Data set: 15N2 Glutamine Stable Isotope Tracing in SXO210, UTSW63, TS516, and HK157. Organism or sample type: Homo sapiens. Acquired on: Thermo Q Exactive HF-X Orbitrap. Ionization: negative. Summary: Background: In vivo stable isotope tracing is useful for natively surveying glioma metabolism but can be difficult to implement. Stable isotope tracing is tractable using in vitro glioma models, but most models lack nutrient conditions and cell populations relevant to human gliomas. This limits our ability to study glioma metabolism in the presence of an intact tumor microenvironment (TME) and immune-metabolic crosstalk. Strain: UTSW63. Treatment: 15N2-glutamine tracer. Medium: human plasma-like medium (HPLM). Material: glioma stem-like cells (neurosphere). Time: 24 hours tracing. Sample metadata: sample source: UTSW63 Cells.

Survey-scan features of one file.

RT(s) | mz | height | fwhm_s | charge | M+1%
819 | 286.912 | 1.3e5 | 112 | - | -
819 | 178.972 | 4.5e4 | 15 | - | -
819 | 94.998 | 3.5e4 | 57 | - | -
819 | 144.992 | 3.1e4 | 41 | - | -
819 | 139.975 | 2.9e4 | 22 | - | -
819 | 448.858 | 2.9e4 | 43 | - | -
821 | 140.986 | 5.3e4 | 21 | - | -
821 | 237.091 | 4.5e4 | 30 | - | -
821 | 203.023 | 3.9e4 | 36 | - | -
821 | 165.040 | 3.5e4 | 33 | - | -
821 | 266.151 | 3.0e4 | 56 | - | -
822 | 224.930 | 3.2e4 | 100 | - | -
822 | 102.056 | 2.7e4 | 14 | - | -
823 | 311.914 | 4.7e4 | 109 | - | -
823 | 155.037 | 4.2e4 | 85 | - | -
823 | 140.035 | 2.8e4 | 25 | - | -
824 | 217.029 | 2.2e5 | 16 | - | -
824 | 410.928 | 5.9e4 | 96 | - | -
824 | 292.904 | 5.7e4 | 120 | - | -
824 | 118.993 | 4.7e4 | 39 | - | -
824 | 141.020 | 3.4e4 | 8 | - | -
824 | 184.984 | 2.9e4 | 75 | - | -
825 | 116.934 | 4.8e4 | 8 | - | -
825 | 158.924 | 4.2e4 | 15 | - | -
825 | 194.910 | 4.1e4 | 8 | - | -
825 | 292.916 | 3.4e4 | 48 | - | -
825 | 94.963 | 2.9e4 | 54 | - | -
826 | 215.980 | 3.4e4 | 35 | - | -
828 | 119.011 | 5.7e4 | 59 | - | -
828 | 430.860 | 5.4e4 | 104 | - | -
828 | 152.938 | 3.5e4 | 26 | - | -
828 | 90.028 | 2.7e4 | 9 | - | -
829 | 438.899 | 6.8e4 | 102 | - | -
829 | 194.909 | 3.8e4 | 18 | - | -
829 | 330.929 | 3.6e4 | 145 | - | -
829 | 374.961 | 2.9e4 | 28 | - | -
830 | 99.006 | 5.6e5 | 11 | - | -
830 | 203.023 | 3.2e4 | 7 | - | -
830 | 121.004 | 3.2e4 | 19 | - | -
830 | 113.035 | 3.2e4 | 25 | - | -
831 | 224.803 | 5.7e4 | 18 | - | -
831 | 332.950 | 4.1e4 | 81 | - | -
831 | 179.009 | 3.9e4 | 103 | - | -
831 | 237.124 | 3.8e4 | 157 | - | -
831 | 211.931 | 2.8e4 | 12 | - | -
831 | 269.212 | 2.7e4 | 29 | - | -
832 | 209.934 | 6.1e4 | 102 | - | -
832 | 526.848 | 4.1e4 | 93 | - | -
832 | 126.935 | 3.8e4 | 37 | - | -
832 | 213.149 | 2.7e4 | 13 | - | -
835 | 456.857 | 3.7e4 | 41 | - | -
835 | 122.033 | 3.5e4 | 43 | - | -
835 | 312.911 | 3.3e4 | 61 | - | -
835 | 125.024 | 3.1e4 | 22 | - | -
836 | 96.977 | 4.9e4 | 12 | - | -
836 | 236.105 | 4.1e4 | 76 | - | -
836 | 408.906 | 4.1e4 | 56 | - | -
836 | 154.966 | 3.9e4 | 68 | - | -
836 | 352.996 | 2.8e4 | 13 | - | -
837 | 408.899 | 1.8e5 | 125 | - | -
837 | 76.970 | 1.2e5 | 51 | - | -
837 | 73.018 | 3.8e4 | 84 | - | -
837 | 138.007 | 3.2e4 | 123 | - | -
837 | 213.186 | 3.1e4 | 56 | - | -
838 | 122.024 | 1.3e5 | 358 | - | -
838 | 389.891 | 5.9e4 | 88 | - | -
838 | 214.926 | 3.9e4 | 84 | - | -
838 | 154.026 | 3.5e4 | 14 | - | -
838 | 99.020 | 3.5e4 | 47 | - | -
838 | 115.920 | 2.8e4 | 37 | - | -
838 | 127.040 | 2.7e4 | 6 | - | -
839 | 484.879 | 8.4e4 | 55 | 1 | 32
839 | 470.894 | 8.0e4 | 133 | - | -
839 | 256.949 | 3.5e4 | 61 | - | -
840 | 224.804 | 5.9e4 | 12 | - | -
840 | 95.025 | 5.1e4 | 36 | - | -
840 | 101.079 | 3.9e4 | 123 | - | -
840 | 644.818 | 3.3e4 | 37 | - | -
842 | 232.937 | 1.3e5 | 158 | - | -
842 | 354.921 | 3.6e4 | 146 | - | -
842 | 137.035 | 3.3e4 | 14 | - | -
842 | 136.974 | 2.8e4 | 113 | - | -
843 | 111.937 | 2.9e4 | 18 | - | -
843 | 112.051 | 2.8e4 | 69 | - | -
844 | 488.905 | 4.2e4 | 98 | - | -
844 | 176.056 | 3.7e4 | 71 | - | -
844 | 240.904 | 2.7e4 | 26 | - | -
845 | 121.031 | 1.2e5 | 116 | - | -
845 | 154.966 | 4.0e4 | 30 | - | -
845 | 86.000 | 3.2e4 | 29 | - | -
845 | 294.993 | 2.9e4 | 23 | - | -
845 | 94.982 | 2.8e4 | 14 | - | -
845 | 271.105 | 2.8e4 | 18 | - | -
845 | 112.040 | 2.8e4 | 35 | - | -
845 | 362.906 | 2.7e4 | 65 | - | -
846 | 285.989 | 4.5e4 | 25 | - | -
846 | 414.888 | 2.9e4 | 51 | - | -
846 | 159.030 | 2.9e4 | 95 | - | -
846 | 98.949 | 2.9e4 | 31 | - | -
848 | 94.030 | 5.4e4 | 29 | - | -
848 | 202.907 | 4.1e4 | 70 | - | -
848 | 116.080 | 3.2e4 | 11 | - | -
848 | 194.856 | 2.8e4 | 23 | - | -
849 | 112.999 | 1.7e5 | 344 | - | -
849 | 140.986 | 5.2e4 | 21 | - | -
849 | 372.878 | 3.6e4 | 82 | - | -
849 | 594.825 | 2.9e4 | 51 | - | -
849 | 270.942 | 2.8e4 | 29 | - | -
850 | 101.025 | 3.5e5 | 7 | - | -
850 | 434.928 | 5.7e4 | 76 | - | -
850 | 178.972 | 5.6e4 | 29 | - | -
850 | 178.934 | 2.8e4 | 32 | - | -
851 | 330.921 | 1.3e5 | 143 | - | -
851 | 474.866 | 9.4e4 | 161 | - | -
851 | 119.059 | 5.7e4 | 35 | - | -
851 | 186.933 | 5.0e4 | 86 | - | -
851 | 392.863 | 3.8e4 | 23 | - | -
852 | 109.040 | 4.7e4 | 44 | - | -
852 | 466.869 | 3.3e4 | 61 | - | -
852 | 156.994 | 3.3e4 | 21 | - | -
853 | 448.871 | 4.8e4 | 57 | - | -
855 | 113.024 | 1.9e5 | 52 | - | -
855 | 654.846 | 3.4e4 | 54 | - | -
855 | 409.898 | 3.0e4 | 34 | - | -
856 | 252.944 | 5.8e4 | 30 | - | -
856 | 159.066 | 3.8e4 | 67 | - | -
857 | 179.057 | 9.7e4 | 12 | - | -
857 | 392.917 | 9.3e4 | 151 | - | -
857 | 127.015 | 8.8e4 | 313 | - | -
857 | 101.080 | 3.7e4 | 52 | - | -
857 | 120.035 | 3.6e4 | 16 | - | -
857 | 293.957 | 3.4e4 | 61 | - | -
857 | 137.035 | 3.0e4 | 13 | - | -
857 | 136.974 | 2.8e4 | 21 | - | -
858 | 310.914 | 2.6e5 | 177 | - | -
858 | 217.029 | 2.1e5 | 21 | - | -
858 | 297.153 | 4.3e4 | 98 | - | -
858 | 179.059 | 4.0e4 | 13 | - | -
858 | 181.018 | 4.0e4 | 20 | - | -
858 | 305.023 | 4.0e4 | 85 | - | -
858 | 73.041 | 3.6e4 | 62 | - | -
858 | 172.953 | 3.2e4 | 21 | - | -
859 | 388.891 | 2.6e5 | 149 | - | -
859 | 154.959 | 2.5e5 | 145 | - | -
859 | 352.925 | 1.2e5 | 146 | 1 | 21
859 | 222.028 | 1.1e5 | 125 | - | -
859 | 396.889 | 5.5e4 | 35 | - | -
859 | 178.972 | 5.3e4 | 12 | - | -
859 | 312.911 | 3.3e4 | 23 | - | -
859 | 278.986 | 2.7e4 | 25 | - | -
860 | 180.017 | 1.1e5 | 127 | - | -
860 | 274.947 | 7.0e4 | 112 | - | -
860 | 334.969 | 4.8e4 | 85 | - | -
860 | 378.933 | 3.4e4 | 25 | - | -
860 | 99.020 | 3.3e4 | 22 | - | -
860 | 173.082 | 3.0e4 | 61 | - | -
860 | 384.893 | 2.7e4 | 39 | - | -
862 | 352.883 | 3.8e4 | 50 | - | -
862 | 426.902 | 3.5e4 | 12 | - | -
862 | 296.984 | 2.8e4 | 26 | - | -
863 | 208.934 | 5.3e5 | 137 | - | -
863 | 155.004 | 7.0e4 | 13 | - | -
863 | 534.887 | 4.1e4 | 104 | - | -
863 | 233.978 | 3.2e4 | 43 | - | -
863 | 94.997 | 2.8e4 | 29 | - | -
864 | 90.010 | 3.0e4 | 18 | - | -
865 | 172.970 | 4.1e5 | 154 | - | -
865 | 196.970 | 1.3e5 | 117 | - | -
865 | 120.972 | 6.4e4 | 136 | - | -
865 | 144.066 | 3.2e4 | 24 | - | -
865 | 121.039 | 2.9e4 | 54 | - | -
866 | 256.991 | 3.5e5 | 146 | - | -
866 | 370.935 | 6.8e4 | 68 | - | -
866 | 238.993 | 5.7e4 | 71 | - | -
866 | 266.941 | 3.7e4 | 79 | - | -
866 | 143.021 | 3.4e4 | 14 | - | -
866 | 114.056 | 3.1e4 | 9 | - | -
867 | 588.817 | 4.2e4 | 15 | - | -
867 | 282.915 | 3.3e4 | 47 | - | -
869 | 214.981 | 4.8e5 | 133 | - | -
869 | 194.909 | 4.1e4 | 8 | - | -
869 | 454.873 | 4.0e4 | 25 | - | -
869 | 113.035 | 3.1e4 | 24 | - | -
870 | 94.993 | 5.9e5 | 52 | - | -
870 | 201.025 | 3.0e5 | 401 | - | -
870 | 292.958 | 2.3e5 | 129 | - | -
870 | 155.004 | 6.7e4 | 6 | - | -
870 | 157.062 | 3.5e4 | 45 | - | -
870 | 374.961 | 3.1e4 | 23 | - | -
872 | 124.041 | 3.3e4 | 6 | - | -
879 | 92.012 | 3.0e5 | 5 | - | -
879 | 76.988 | 1.6e5 | 8 | - | -
879 | 224.803 | 4.4e4 | 10 | - | -
880 | 169.992 | 5.3e5 | 7 | - | -
880 | 234.981 | 5.2e5 | 7 | - | -
881 | 169.028 | 1.7e5 | 10 | - | -
881 | 75.009 | 8.1e4 | 10 | - | -
881 | 72.993 | 4.2e4 | 6 | - | -
882 | 78.919 | 9.3e4 | 13 | - | -
882 | 73.017 | 6.8e4 | 13 | - | -
882 | 224.805 | 4.3e4 | 13 | - | -
882 | 93.017 | 3.4e4 | 12 | - | -
884 | 196.059 | 5.1e5 | 12 | - | -
884 | 240.059 | 5.0e5 | 13 | - | -
884 | 165.986 | 2.6e5 | 14 | - | -
884 | 225.025 | 2.4e5 | 12 | - | -
884 | 313.078 | 2.0e5 | 13 | - | -
884 | 196.984 | 1.3e5 | 13 | - | -
884 | 85.004 | 8.4e4 | 14 | - | -
884 | 164.061 | 8.3e4 | 12 | - | -
884 | 96.244 | 7.8e4 | 13 | - | -
884 | 246.981 | 6.9e4 | 12 | - | -
884 | 83.025 | 6.5e4 | 13 | - | -
884 | 400.966 | 6.4e4 | 13 | - | -
884 | 75.962 | 6.1e4 | 13 | - | -
884 | 182.964 | 5.3e4 | 15 | - | -
884 | 96.245 | 4.4e4 | 14 | - | -
884 | 221.049 | 4.3e4 | 12 | - | -
884 | 111.006 | 3.4e4 | 12 | - | -
884 | 356.979 | 3.3e4 | 12 | - | -
884 | 74.991 | 2.7e4 | 12 | - | -
884 | 222.968 | 2.7e4 | 12 | - | -
885 | 270.078 | 9.6e4 | 12 | - | -
885 | 95.980 | 2.7e4 | 8 | - | -
886 | 165.041 | 3.2e5 | 13 | - | -
886 | 168.985 | 3.0e5 | 8 | - | -
886 | 87.045 | 2.8e5 | 16 | - | -
886 | 126.017 | 2.7e5 | 13 | - | -
886 | 384.956 | 2.4e5 | 13 | - | -
886 | 168.992 | 2.2e5 | 11 | - | -
886 | 91.022 | 1.9e5 | 12 | - | -
886 | 237.080 | 1.8e5 | 12 | - | -
886 | 80.917 | 9.2e4 | 12 | - | -
886 | 168.997 | 6.5e4 | 7 | - | -
886 | 221.024 | 6.2e4 | 15 | - | -
886 | 116.997 | 5.3e4 | 13 | - | -
886 | 385.009 | 4.9e4 | 10 | - | -
886 | 239.063 | 3.7e4 | 14 | - | -
886 | 222.966 | 3.5e4 | 12 | - | -
886 | 226.025 | 3.5e4 | 11 | - | -
886 | 86.025 | 3.1e4 | 13 | - | -
887 | 384.959 | 2.3e5 | 13 | - | -
887 | 384.990 | 1.1e5 | 11 | - | -
887 | 362.969 | 6.0e4 | 12 | - | -
887 | 197.059 | 4.6e4 | 13 | - | -
887 | 314.078 | 3.6e4 | 12 | - | -
887 | 166.040 | 3.0e4 | 13 | - | -
887 | 238.080 | 2.8e4 | 12 | - | -
887 | 212.075 | 2.7e4 | 10 | - | -
887 | 315.075 | 2.6e4 | 12 | - | -
888 | 224.028 | 4.2e5 | 13 | - | -
888 | 73.029 | 1.5e5 | 6 | - | -
888 | 297.047 | 1.0e5 | 12 | - | -
888 | 224.803 | 7.5e4 | 7 | - | -
888 | 149.009 | 7.1e4 | 13 | - | -
888 | 167.020 | 5.4e4 | 13 | - | -
888 | 239.127 | 4.3e4 | 6 | - | -
888 | 225.007 | 3.8e4 | 13 | - | -
888 | 334.974 | 3.8e4 | 14 | - | -
888 | 239.065 | 3.6e4 | 13 | - | -
888 | 384.997 | 3.6e4 | 11 | - | -
888 | 121.066 | 3.0e4 | 8 | - | -
888 | 242.056 | 2.7e4 | 16 | - | -
889 | 384.828 | 2.1e5 | 13 | - | -
889 | 89.043 | 1.5e5 | 11 | - | -
889 | 402.084 | 1.0e5 | 12 | 1 | 19
889 | 172.958 | 6.8e4 | 12 | - | -
889 | 384.949 | 6.2e4 | 6 | - | -
889 | 76.970 | 6.2e4 | 12 | - | -
889 | 385.015 | 6.2e4 | 13 | - | -
889 | 84.009 | 5.9e4 | 14 | - | -
889 | 241.063 | 3.9e4 | 12 | - | -
889 | 198.126 | 3.9e4 | 12 | - | -
889 | 198.056 | 3.4e4 | 15 | - | -
889 | 109.040 | 3.2e4 | 13 | - | -
889 | 242.985 | 3.1e4 | 7 | - | -
900 | 168.977 | 1.2e5 | 7 | - | -
900 | 385.002 | 4.0e4 | 14 | - | -
900 | 298.046 | 2.9e4 | 11 | - | -
902 | 169.029 | 4.6e5 | 8 | 1 | 3
902 | 384.956 | 2.5e5 | 8 | - | -
902 | 385.108 | 2.5e5 | 22 | - | -
903 | 384.830 | 3.2e5 | 18 | 1 | 7
903 | 76.988 | 2.5e5 | 18 | - | -
903 | 402.084 | 1.0e5 | 16 | - | -
903 | 147.979 | 3.3e4 | 22 | - | -
904 | 87.045 | 3.5e5 | 15 | - | -
904 | 270.078 | 1.2e5 | 18 | - | -
904 | 165.058 | 6.2e4 | 21 | - | -
904 | 111.006 | 4.2e4 | 8 | - | -
904 | 242.056 | 4.0e4 | 14 | - | -
904 | 225.032 | 3.2e4 | 26 | - | -
905 | 75.962 | 6.5e4 | 13 | - | -
905 | 221.049 | 5.0e4 | 13 | - | -
905 | 226.024 | 3.6e4 | 15 | - | -
905 | 74.991 | 3.0e4 | 18 | - | -
906 | 73.017 | 6.3e4 | 16 | - | -
906 | 362.969 | 6.2e4 | 25 | - | -
906 | 238.080 | 3.7e4 | 20 | - | -
906 | 300.891 | 2.8e4 | 28 | - | -
907 | 169.029 | 5.0e5 | 13 | - | -
910 | 168.948 | 5.0e5 | 7 | - | -
910 | 385.116 | 9.3e4 | 12 | - | -
910 | 385.010 | 5.0e4 | 13 | - | -
910 | 384.926 | 4.2e4 | 13 | - | -
910 | 102.019 | 4.1e4 | 25 | - | -
918 | 197.062 | 3.0e4 | 12 | - | -
919 | 73.029 | 3.6e5 | 21 | - | -
923 | 384.945 | 5.2e4 | 7 | - | -
923 | 385.020 | 3.0e4 | 8 | - | -
926 | 402.084 | 9.7e4 | 8 | - | -
926 | 121.029 | 7.2e4 | 7 | - | -
926 | 101.058 | 5.5e4 | 12 | - | -
926 | 74.991 | 5.4e4 | 12 | - | -
927 | 196.059 | 5.3e5 | 9 | - | -
927 | 165.986 | 4.4e5 | 8 | - | -
927 | 196.984 | 2.6e5 | 8 | - | -
927 | 237.080 | 2.2e5 | 9 | - | -
927 | 96.244 | 1.4e5 | 10 | - | -
927 | 246.981 | 1.1e5 | 10 | - | -
927 | 400.966 | 1.1e5 | 12 | - | -
927 | 362.969 | 1.1e5 | 9 | - | -
927 | 78.919 | 1.1e5 | 7 | - | -
927 | 225.007 | 9.0e4 | 9 | - | -
927 | 116.997 | 8.8e4 | 7 | - | -
927 | 263.035 | 7.8e4 | 10 | - | -
927 | 96.245 | 7.7e4 | 10 | - | -
927 | 314.078 | 6.0e4 | 8 | - | -
927 | 112.040 | 5.8e4 | 14 | - | -
927 | 121.066 | 5.8e4 | 8 | - | -
927 | 221.049 | 5.3e4 | 6 | - | -
927 | 111.006 | 4.6e4 | 8 | - | -
927 | 298.046 | 4.4e4 | 7 | - | -
927 | 198.056 | 4.2e4 | 3 | - | -
927 | 346.974 | 4.0e4 | 10 | - | -
927 | 127.076 | 3.5e4 | 16 | - | -
927 | 77.582 | 2.7e4 | 12 | - | -
929 | 168.977 | 1.6e5 | 7 | - | -
929 | 168.996 | 1.3e5 | 12 | - | -
929 | 89.024 | 1.3e5 | 12 | - | -
929 | 88.004 | 1.2e5 | 10 | - | -
929 | 72.993 | 1.0e5 | 9 | - | -
929 | 334.974 | 8.9e4 | 7 | - | -
929 | 371.066 | 7.5e4 | 8 | - | -
929 | 146.966 | 6.8e4 | 7 | - | -
929 | 136.999 | 6.7e4 | 10 | - | -
929 | 155.046 | 5.3e4 | 7 | - | -
929 | 142.051 | 5.0e4 | 10 | - | -
929 | 134.047 | 4.3e4 | 9 | - | -
929 | 147.030 | 4.3e4 | 12 | - | -
929 | 88.048 | 4.1e4 | 10 | - | -
929 | 338.988 | 4.1e4 | 10 | - | -
929 | 163.023 | 3.9e4 | 12 | - | -
929 | 93.034 | 3.6e4 | 9 | - | -
929 | 163.100 | 3.5e4 | 12 | - | -
929 | 146.987 | 3.3e4 | 13 | - | -
929 | 118.992 | 3.1e4 | 12 | - | -
929 | 77.628 | 2.7e4 | 12 | - | -
930 | 168.993 | 4.4e5 | 10 | - | -
930 | 98.025 | 4.4e5 | 10 | - | -
930 | 168.992 | 3.9e5 | 13 | - | -
930 | 384.983 | 3.8e5 | 10 | - | -
930 | 91.022 | 3.2e5 | 9 | - | -
930 | 73.017 | 2.6e5 | 7 | - | -
930 | 313.078 | 2.4e5 | 9 | - | -
930 | 85.004 | 2.0e5 | 9 | - | -
930 | 297.047 | 2.0e5 | 8 | - | -
930 | 113.035 | 1.8e5 | 9 | - | -
930 | 169.002 | 1.7e5 | 6 | - | -
930 | 149.009 | 1.5e5 | 9 | - | -
930 | 99.020 | 1.5e5 | 6 | - | -
930 | 74.025 | 1.5e5 | 10 | - | -
930 | 125.035 | 1.5e5 | 9 | - | -
930 | 167.020 | 1.4e5 | 10 | - | -
930 | 384.990 | 1.4e5 | 16 | - | -
930 | 116.035 | 9.3e4 | 12 | - | -
930 | 112.999 | 9.2e4 | 12 | - | -
930 | 385.013 | 9.2e4 | 19 | - | -
930 | 100.004 | 8.8e4 | 9 | - | -
930 | 138.031 | 8.7e4 | 9 | - | -
930 | 80.917 | 8.7e4 | 9 | - | -
930 | 115.040 | 8.3e4 | 10 | - | -
930 | 164.046 | 8.1e4 | 9 | - | -
930 | 71.014 | 7.8e4 | 8 | - | -
930 | 93.009 | 7.3e4 | 8 | - | -
930 | 150.031 | 6.5e4 | 8 | - | -
930 | 98.036 | 5.9e4 | 7 | - | -
930 | 167.037 | 5.2e4 | 10 | - | -
930 | 356.979 | 4.7e4 | 9 | - | -
930 | 126.905 | 3.7e4 | 13 | - | -
930 | 127.020 | 3.6e4 | 14 | - | -
930 | 131.035 | 3.6e4 | 10 | - | -
930 | 157.087 | 3.5e4 | 14 | - | -
930 | 151.051 | 3.3e4 | 10 | - | -
930 | 238.080 | 3.2e4 | 5 | - | -
930 | 74.033 | 3.0e4 | 14 | - | -
931 | 86.025 | 3.5e5 | 9 | - | -
931 | 84.009 | 3.4e5 | 8 | - | -
931 | 92.025 | 3.0e5 | 8 | - | -
931 | 82.030 | 2.7e5 | 8 | - | -
